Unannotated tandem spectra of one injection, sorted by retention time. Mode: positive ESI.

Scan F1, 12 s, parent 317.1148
++++ (over 70%):
317.1102
+++ (30 to 70%):
256.9604
+ (up to 10%):
300.2543 / 298.9462 / 282.2436 / 274.9771 / 258.2435 / 257.9642 / 257.2598 / 214.9501 / 196.9137 / 128.9528 / 98.9739 / 88.1122 / 59.0621

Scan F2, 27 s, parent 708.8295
++++ (over 70%):
708.8348 / 610.8547 / 512.8774
+++ (30 to 70%):
414.8995 / 332.8947 / 316.9221 / 234.9177
++ (10 to 30%):
528.8513 / 218.9431 / 136.9399
+ (up to 10%):
626.8273 / 430.8746

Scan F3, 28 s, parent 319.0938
++++ (over 70%):
319.0961
+++ (30 to 70%):
138.9378
++ (10 to 30%):
236.9152 / 220.9410 / 136.9395
+ (up to 10%):
274.9086 / 234.9170 / 221.0353 / 220.8990 / 218.9423 / 176.9331 / 176.8736 / 160.9025 / 122.9234 / 94.9298

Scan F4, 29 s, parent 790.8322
++++ (over 70%):
605.5513
++ (10 to 30%):
404.2095 / 387.1804
+ (up to 10%):
708.8173 / 453.1501 / 405.2076 / 388.1790 / 352.2841 / 316.9176

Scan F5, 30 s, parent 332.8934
++++ (over 70%):
234.9163 / 136.9398
+++ (30 to 70%):
332.8952
+ (up to 10%):
235.0557 / 234.1845 / 176.8742

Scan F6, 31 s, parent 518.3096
++++ (over 70%):
104.1073
+++ (30 to 70%):
518.3052
+ (up to 10%):
483.2834 / 132.1374 / 132.1116 / 102.1275 / 88.1153

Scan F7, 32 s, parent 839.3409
++++ (over 70%):
453.1676
+++ (30 to 70%):
425.1368
++ (10 to 30%):
839.3418

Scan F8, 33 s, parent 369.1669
++++ (over 70%):
369.1703
++ (10 to 30%):
105.0708
+ (up to 10%):
309.2075 / 309.1715 / 309.1020 / 301.1463 / 287.1184 / 287.0660 / 274.8663 / 249.1250 / 211.1437 / 185.0910 / 176.8863 / 157.1002 / 136.9386 / 133.0665 / 114.8903 / 112.9025 / 88.1163

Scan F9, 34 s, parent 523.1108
++++ (over 70%):
425.1364
++ (10 to 30%):
523.1073
+ (up to 10%):
455.1631

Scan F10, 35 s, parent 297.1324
++++ (over 70%):
297.1356 / 150.0264 / 133.0636
+++ (30 to 70%):
149.0236
++ (10 to 30%):
280.1680 / 206.0914 / 105.0708
+ (up to 10%):
279.2389 / 279.2042 / 279.1269 / 279.1112 / 265.1836 / 265.1491 / 261.2234 / 205.0840 / 189.1263 / 151.0773 / 149.0962 / 147.0656 / 111.0534 / 107.0893 / 83.0497

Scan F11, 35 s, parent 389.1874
++++ (over 70%):
389.1899
++ (10 to 30%):
106.0746 / 105.0705
+ (up to 10%):
372.3295 / 372.3111 / 283.1136 / 269.1215 / 268.1222 / 265.0922 / 149.0669 / 148.0700 / 129.0501 / 123.0824 / 123.0697 / 121.0641 / 111.0467 / 107.0775 / 103.0565 / 95.0753 / 85.0351 / 70.0407 / 59.0596

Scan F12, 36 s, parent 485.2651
++++ (over 70%):
485.2659
+++ (30 to 70%):
71.0609
+ (up to 10%):
468.3696 / 427.1440 / 425.1499 / 425.1199 / 365.0880 / 284.1905 / 283.1736 / 245.0383 / 239.1420 / 219.0340 / 195.1175 / 133.0822 / 124.9883 / 119.0879 / 99.0865

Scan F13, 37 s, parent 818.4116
++++ (over 70%):
415.2122
+++ (30 to 70%):
818.4151 / 432.2393
++ (10 to 30%):
404.2065 / 387.1808
+ (up to 10%):
281.1382 / 119.0854

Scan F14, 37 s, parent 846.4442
++++ (over 70%):
415.2115
+++ (30 to 70%):
432.2382
++ (10 to 30%):
846.4431 / 281.1383 / 119.0853
+ (up to 10%):
397.2013 / 295.1180 / 135.0802

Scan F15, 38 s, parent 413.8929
++++ (over 70%):
119.0848
+++ (30 to 70%):
263.1318
++ (10 to 30%):
280.1138 / 135.0802 / 88.1153

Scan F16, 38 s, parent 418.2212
++++ (over 70%):
418.2175
+++ (30 to 70%):
120.0884 / 119.0856
++ (10 to 30%):
121.0921
+ (up to 10%):
401.2082 / 401.1890 / 383.2245 / 284.1456 / 283.1479 / 282.1486 / 267.1246 / 137.0858 / 136.0846 / 135.0796 / 134.0694 / 133.0666 / 129.0579 / 122.0931 / 118.0750 / 107.0837 / 92.0564 / 91.0537

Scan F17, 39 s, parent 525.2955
++++ (over 70%):
525.2957 / 111.0914
+ (up to 10%):
415.2089 / 139.1240

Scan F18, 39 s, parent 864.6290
++++ (over 70%):
415.2124
+++ (30 to 70%):
450.1714 / 433.2460 / 432.2325 / 416.2123 / 297.1298
++ (10 to 30%):
679.5543 / 453.1798 / 453.1601 / 450.2440 / 449.1842 / 434.2510 / 434.2264 / 417.2172 / 399.2377 / 298.1349
+ (up to 10%):
454.1622 / 453.1971 / 450.2243 / 433.2183 / 431.2206 / 417.2439

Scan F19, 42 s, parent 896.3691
++++ (over 70%):
896.3715 / 482.1670 / 481.1637
+++ (30 to 70%):
454.1718 / 453.1683
+ (up to 10%):
482.2609 / 481.2457 / 465.1771 / 455.1651 / 438.1954 / 437.1932

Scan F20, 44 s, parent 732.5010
++++ (over 70%):
318.2997
+++ (30 to 70%):
454.1697 / 453.1671
+ (up to 10%):
438.1959 / 437.1895 / 415.2190

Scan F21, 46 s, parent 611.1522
++++ (over 70%):
551.1351
+++ (30 to 70%):
611.1577
++ (10 to 30%):
453.1637
+ (up to 10%):
437.1915 / 417.0584

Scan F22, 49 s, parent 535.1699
++++ (over 70%):
453.1668
+++ (30 to 70%):
535.1677
++ (10 to 30%):
475.1489
+ (up to 10%):
437.1959

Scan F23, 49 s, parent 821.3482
++++ (over 70%):
453.1675
+++ (30 to 70%):
437.1921
++ (10 to 30%):
407.1824 / 407.1389
+ (up to 10%):
435.1542

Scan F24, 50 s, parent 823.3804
++++ (over 70%):
823.3782 / 437.1936
++ (10 to 30%):
409.1718
+ (up to 10%):
455.1719 / 454.1666 / 453.1678

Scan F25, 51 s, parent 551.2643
++++ (over 70%):
551.2643
+++ (30 to 70%):
453.1678
++ (10 to 30%):
491.1237
+ (up to 10%):
513.1794 / 469.1823 / 451.1538 / 438.1912 / 437.1910 / 357.0591 / 137.0716 / 136.9409 / 59.0631

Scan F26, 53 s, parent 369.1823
++++ (over 70%):
369.1836 / 313.1205
++ (10 to 30%):
257.0553
+ (up to 10%):
352.2821 / 351.2262 / 227.0463 / 175.0140 / 83.0492

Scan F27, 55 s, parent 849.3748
++++ (over 70%):
435.1583
+++ (30 to 70%):
849.3746
++ (10 to 30%):
453.1667 / 437.1934
+ (up to 10%):
417.2206 / 416.2144

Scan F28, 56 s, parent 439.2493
++++ (over 70%):
439.2436 / 119.0855
+++ (30 to 70%):
261.1141
++ (10 to 30%):
133.0636
+ (up to 10%):
305.1760 / 263.1259 / 229.1227 / 199.1083 / 117.0702 / 113.0599 / 111.0451 / 83.0499

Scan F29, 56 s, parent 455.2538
++++ (over 70%):
455.2545
+++ (30 to 70%):
59.0625
+ (up to 10%):
453.7214 / 283.2894 / 119.0847

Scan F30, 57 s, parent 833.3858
++++ (over 70%):
419.1819
+++ (30 to 70%):
833.3922 / 437.1951
++ (10 to 30%):
435.1605
+ (up to 10%):
773.3900 / 437.1569 / 436.1574 / 421.2029 / 419.2954

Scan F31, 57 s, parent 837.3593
++++ (over 70%):
453.1670
+++ (30 to 70%):
837.3706 / 495.2161 / 423.1584
+ (up to 10%):
652.5422 / 439.1981 / 438.2017 / 437.2025 / 423.2167 / 422.1914 / 421.2103

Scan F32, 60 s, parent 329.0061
++++ (over 70%):
98.9830
+++ (30 to 70%):
329.0092
++ (10 to 30%):
312.2600 / 311.2567 / 311.2176 / 294.2591 / 293.2517 / 279.2238 / 253.0033 / 252.9901 / 176.9960 / 176.9819 / 174.9998 / 174.9870 / 119.0858 / 59.0679
+ (up to 10%):
276.2296 / 268.9939 / 251.0051 / 250.9928 / 163.1091 / 107.0824

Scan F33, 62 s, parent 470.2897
++++ (over 70%):
453.3424 / 88.1130
+++ (30 to 70%):
411.2126 / 411.1215 / 102.1266 / 74.0976
++ (10 to 30%):
453.2302 / 453.2197 / 435.3554 / 435.2881 / 435.2321 / 319.1501 / 186.0750 / 185.0757 / 184.0764 / 177.1122 / 132.1409 / 59.0649
+ (up to 10%):
429.1525 / 303.1566 / 133.0647 / 89.0681

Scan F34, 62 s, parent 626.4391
++++ (over 70%):
230.2468
++ (10 to 30%):
626.4354

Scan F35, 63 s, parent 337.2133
++++ (over 70%):
337.2133
+++ (30 to 70%):
59.0620
++ (10 to 30%):
133.0641
+ (up to 10%):
279.0943 / 216.9551 / 216.9462 / 187.1083 / 169.0913 / 159.1187 / 157.1039 / 144.0947 / 119.0848

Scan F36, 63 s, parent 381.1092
++++ (over 70%):
381.1134
++ (10 to 30%):
102.1268
+ (up to 10%):
364.3103 / 364.2705 / 321.2357 / 321.1348 / 298.9567 / 280.1798 / 260.9620 / 239.1364 / 216.9250 / 195.1231 / 172.9427 / 149.0219 / 103.1317 / 103.0807 / 69.0465 / 59.0608

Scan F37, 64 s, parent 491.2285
++++ (over 70%):
491.2304
+ (up to 10%):
432.2148 / 409.1763 / 119.0862 / 59.0621

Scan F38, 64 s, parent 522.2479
++++ (over 70%):
522.2534 / 505.2248
++ (10 to 30%):
385.1664 / 265.1076 / 105.0702
+ (up to 10%):
505.2851 / 449.1613 / 337.2804 / 129.0544 / 119.0491

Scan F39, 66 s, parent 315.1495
++++ (over 70%):
315.1510
+++ (30 to 70%):
150.0245 / 149.0259 / 91.0559
++ (10 to 30%):
298.2400 / 280.2481 / 241.0708 / 206.0926 / 194.9596 / 151.0271 / 92.0582
+ (up to 10%):
298.1750 / 297.2521 / 297.2383 / 297.1912 / 273.1920 / 256.9624 / 255.1499 / 254.8333 / 207.0864 / 205.0721 / 93.0621

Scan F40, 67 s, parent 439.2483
++++ (over 70%):
439.2484
+++ (30 to 70%):
261.1113 / 119.0854
+ (up to 10%):
379.1399 / 338.2061 / 337.2036 / 305.1837 / 261.1354 / 259.0572 / 256.9556 / 177.0889 / 151.0754 / 135.0751 / 133.0631 / 129.0595 / 127.0408 / 111.0444 / 88.1143 / 69.0361 / 59.0649

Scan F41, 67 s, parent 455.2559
++++ (over 70%):
455.2538
+++ (30 to 70%):
59.0627
+ (up to 10%):
453.7321 / 397.1878 / 395.1659 / 314.2312 / 313.2338 / 283.2738 / 263.1245

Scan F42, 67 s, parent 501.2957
++++ (over 70%):
501.2921
++ (10 to 30%):
419.1823 / 59.0629
+ (up to 10%):
499.6967 / 484.2760 / 456.3137 / 456.2839 / 419.2126 / 397.1950 / 367.2051 / 281.1328 / 135.0821 / 133.0585 / 119.0875 / 104.9904 / 102.1318

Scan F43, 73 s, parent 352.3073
++++ (over 70%):
335.2787
+++ (30 to 70%):
74.0974
++ (10 to 30%):
352.3070 / 195.1189 / 177.1091
+ (up to 10%):
335.2248 / 320.2153 / 279.0925 / 195.1339 / 133.0838 / 89.0616 / 89.0576 / 85.0992

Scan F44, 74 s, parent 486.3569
++++ (over 70%):
486.3534
++ (10 to 30%):
88.1124
+ (up to 10%):
469.2750 / 469.2515 / 469.1787 / 455.2346 / 441.2547 / 441.2193 / 427.2279 / 427.2095 / 426.2199 / 399.2536 / 393.2557 / 392.7437 / 335.1820 / 173.1371 / 133.0665 / 119.0830 / 71.0638 / 59.0609

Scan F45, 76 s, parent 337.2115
++++ (over 70%):
337.2126 / 59.0630
+ (up to 10%):
319.1961 / 279.0922 / 216.9495 / 187.1111 / 159.1197 / 157.1070 / 151.1056 / 133.0643

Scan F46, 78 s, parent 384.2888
++++ (over 70%):
88.1129
+++ (30 to 70%):
384.2903 / 302.1431
++ (10 to 30%):
349.2788 / 250.1147 / 205.1271 / 133.0651
+ (up to 10%):
366.3370 / 343.1572 / 331.2759 / 324.9822 / 288.9402 / 249.1003 / 233.1157 / 233.1088 / 232.1074 / 205.1122 / 187.1084 / 143.1007 / 134.0638 / 131.0872 / 99.0456

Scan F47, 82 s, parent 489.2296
++++ (over 70%):
489.2275
++ (10 to 30%):
472.2741 / 59.0629
+ (up to 10%):
431.1803 / 429.1431 / 426.2315 / 416.2163 / 415.2053 / 392.3563 / 369.1714 / 310.1720 / 309.1744 / 291.1601 / 250.1122 / 249.1113 / 135.0795 / 134.0674 / 133.0634 / 120.0873 / 119.0874 / 119.0487 / 105.0689

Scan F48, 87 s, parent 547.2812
++++ (over 70%):
547.2807
++ (10 to 30%):
530.3807
+ (up to 10%):
545.5206 / 530.2636 / 529.3664 / 460.2414 / 427.1691 / 427.1349 / 425.1790 / 413.1899 / 404.2355 / 403.2378 / 403.0564 / 383.1398 / 292.2277 / 291.2273 / 248.2124 / 185.0727 / 184.0735 / 133.0687 / 119.0843 / 59.0624

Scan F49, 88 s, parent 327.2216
++++ (over 70%):
267.1637
++ (10 to 30%):
309.2793 / 285.1795 / 174.9923 / 98.9848
+ (up to 10%):
310.2425 / 309.2344 / 295.2283 / 250.9968 / 233.0314 / 228.0945 / 215.0290 / 215.0172 / 153.0681 / 152.0621 / 121.0954 / 119.0852 / 77.0406 / 59.0636

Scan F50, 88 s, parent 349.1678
++++ (over 70%):
267.1645
++ (10 to 30%):
331.2687 / 308.1888 / 289.1538
+ (up to 10%):
332.0077 / 331.9498 / 331.2533 / 314.9267 / 314.2675 / 286.8951 / 272.9738 / 267.1924 / 177.0919 / 158.0148 / 85.0636 / 59.0635

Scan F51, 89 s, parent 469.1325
++++ (over 70%):
469.1339
+++ (30 to 70%):
349.1670
+ (up to 10%):
452.3605 / 425.1938 / 409.2291 / 409.2004 / 409.1909 / 409.1176 / 409.0862 / 367.1874 / 367.1671 / 327.0768 / 283.1881 / 180.9828 / 133.0684 / 59.0608

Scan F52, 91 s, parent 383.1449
++++ (over 70%):
301.1392
++ (10 to 30%):
383.1415 / 249.1472 / 119.0849
+ (up to 10%):
365.2957 / 333.2713 / 323.1679 / 282.1498 / 282.1330 / 263.1322 / 235.1494 / 157.1002 / 133.0683 / 115.0776 / 81.0692 / 69.0710

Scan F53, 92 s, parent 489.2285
++++ (over 70%):
489.2304
++ (10 to 30%):
105.0704
+ (up to 10%):
472.3529 / 472.2891 / 431.1670 / 429.1403 / 416.2082 / 415.2139 / 383.1551 / 369.1626 / 293.1099 / 249.1096 / 215.1085 / 211.0631 / 136.0879 / 121.0601 / 120.0875 / 119.0838 / 119.0532 / 111.0425 / 77.0417 / 59.0627

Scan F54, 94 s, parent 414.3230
++++ (over 70%):
397.2954 / 271.1529
+++ (30 to 70%):
397.1962
++ (10 to 30%):
301.1362 / 135.0821 / 133.0637 / 121.0625 / 119.0829 / 88.1135
+ (up to 10%):
379.3376 / 353.9137 / 291.2270 / 263.1251 / 249.0609 / 247.2000 / 247.1293 / 175.1129 / 165.0904 / 133.0846 / 102.1252 / 71.0868 / 59.0633

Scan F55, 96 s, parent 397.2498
++++ (over 70%):
397.2491
+++ (30 to 70%):
59.0627
++ (10 to 30%):
379.3314
+ (up to 10%):
362.2484 / 361.1733 / 296.1873 / 293.3001 / 263.1281 / 216.9437 / 207.1027 / 173.0987 / 135.0758 / 133.0643 / 119.0861 / 119.0251 / 109.1000

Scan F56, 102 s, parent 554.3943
++++ (over 70%):
496.3411
++ (10 to 30%):
554.3929 / 184.0708
+ (up to 10%):
478.3278

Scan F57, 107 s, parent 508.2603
++++ (over 70%):
367.2838
+++ (30 to 70%):
491.2312 / 435.1684
++ (10 to 30%):
229.0020
+ (up to 10%):
379.1048 / 183.0415 / 165.0314

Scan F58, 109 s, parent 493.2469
++++ (over 70%):
493.2490
+++ (30 to 70%):
437.1727
++ (10 to 30%):
436.1776 / 230.0036 / 229.0002
+ (up to 10%):
451.1756 / 436.1590 / 433.1548 / 395.0979 / 387.1873 / 381.1290 / 381.1072 / 380.1117 / 378.0862 / 231.0074 / 229.0083 / 215.1170 / 185.0451 / 184.0409 / 183.0397 / 165.0345 / 147.0221

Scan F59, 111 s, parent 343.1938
++++ (over 70%):
343.1951
+++ (30 to 70%):
302.1428
++ (10 to 30%):
301.1382
+ (up to 10%):
308.2694 / 283.1723 / 269.1624 / 240.2259 / 167.1412 / 163.0786 / 110.9732 / 71.9511 / 59.0604

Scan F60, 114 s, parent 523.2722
++++ (over 70%):
184.0726
+++ (30 to 70%):
523.2697 / 505.3500
++ (10 to 30%):
185.0755 / 104.1067 / 59.0619
+ (up to 10%):
521.6944 / 340.2921 / 124.9996 / 105.1107 / 86.0963

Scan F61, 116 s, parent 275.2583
++++ (over 70%):
256.9613 / 158.0136
+++ (30 to 70%):
258.1703 / 256.9800 / 214.9521 / 163.1078 / 154.9785 / 135.1115 / 115.0695 / 107.0748 / 89.0602
++ (10 to 30%):
219.1733 / 174.0140 / 155.9799 / 117.0675 / 113.9579 / 113.9503 / 58.0639 / 57.0776

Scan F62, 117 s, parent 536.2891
++++ (over 70%):
435.1713
+++ (30 to 70%):
536.2911
++ (10 to 30%):
491.2318 / 229.0030
+ (up to 10%):
519.2670 / 476.2464 / 415.1924 / 379.1041 / 183.0409 / 165.0299

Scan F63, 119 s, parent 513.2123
++++ (over 70%):
457.1535
+++ (30 to 70%):
513.2170
+ (up to 10%):
495.3570 / 185.0765 / 184.0741

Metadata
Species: Mus musculus
Treatment: high-fat diet plus streptozotocin
Material: sciatic nerve
Time: 16 weeks of age
Strain: C57BL/6
Dataset: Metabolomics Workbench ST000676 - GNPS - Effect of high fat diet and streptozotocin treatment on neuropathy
